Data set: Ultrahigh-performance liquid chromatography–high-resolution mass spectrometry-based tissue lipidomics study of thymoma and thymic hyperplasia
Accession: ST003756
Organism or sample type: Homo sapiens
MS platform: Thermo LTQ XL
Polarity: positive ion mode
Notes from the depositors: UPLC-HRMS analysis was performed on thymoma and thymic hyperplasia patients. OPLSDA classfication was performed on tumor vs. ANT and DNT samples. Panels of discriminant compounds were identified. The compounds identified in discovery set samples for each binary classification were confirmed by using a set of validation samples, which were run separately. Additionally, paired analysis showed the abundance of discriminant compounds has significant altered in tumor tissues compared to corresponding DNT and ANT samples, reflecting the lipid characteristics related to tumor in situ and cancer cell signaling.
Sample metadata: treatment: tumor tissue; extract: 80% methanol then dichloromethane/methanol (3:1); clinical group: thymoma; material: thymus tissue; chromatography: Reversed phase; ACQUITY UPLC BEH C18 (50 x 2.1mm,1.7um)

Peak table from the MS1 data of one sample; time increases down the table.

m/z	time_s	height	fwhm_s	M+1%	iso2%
890.658	724	2.5e4	20	49	-
663.637	724	2.0e4	13	-	-
814.664	725	3.0e4	13	-	-
196.794	725	2.5e4	14	-	-
664.573	725	1.7e4	6	-	-
790.656	725	1.4e4	6	-	-
665.588	726	3.5e4	18	-	-
814.605	727	2.9e4	17	-	-
637.622	727	2.2e4	19	-	-
786.601	728	6.3e4	24	-	-
760.620	728	5.3e4	23	42	22
788.552	728	3.3e4	5	-	-
787.658	728	1.8e4	22	-	-
814.559	728	1.4e4	19	-	-
556.543	729	1.4e4	33	-	-
567.580	730	3.4e4	22	33	-
789.585	731	2.3e4	7	-	-
689.653	733	8.2e4	16	43	-
778.574	733	7.4e4	15	36	6
789.596	734	2.7e4	7	-	-
788.566	734	2.2e4	7	-	-
850.664	735	6.3e4	23	56	-
594.599	737	3.2e4	25	19	-
619.611	737	1.5e4	47	-	-
593.596	741	9.9e4	35	-	-
791.559	742	1.9e4	58	-	-
790.557	745	4.3e4	68	-	-
611.617	745	1.6e4	17	37	-
121.122	746	1.2e5	5	-	-
478.496	750	5.2e4	17	26	-
555.580	750	2.2e4	15	38	-
720.551	751	2.3e4	19	-	-
784.582	751	2.1e4	29	47	-
822.597	758	4.1e4	23	-	-
121.122	761	1.4e5	17	-	-
776.613	761	5.4e4	21	37	11
862.534	762	1.8e4	19	44	-
196.786	762	1.4e4	5	-	-
132.101	763	9.0e4	103	-	-
746.538	764	4.2e4	17	34	11
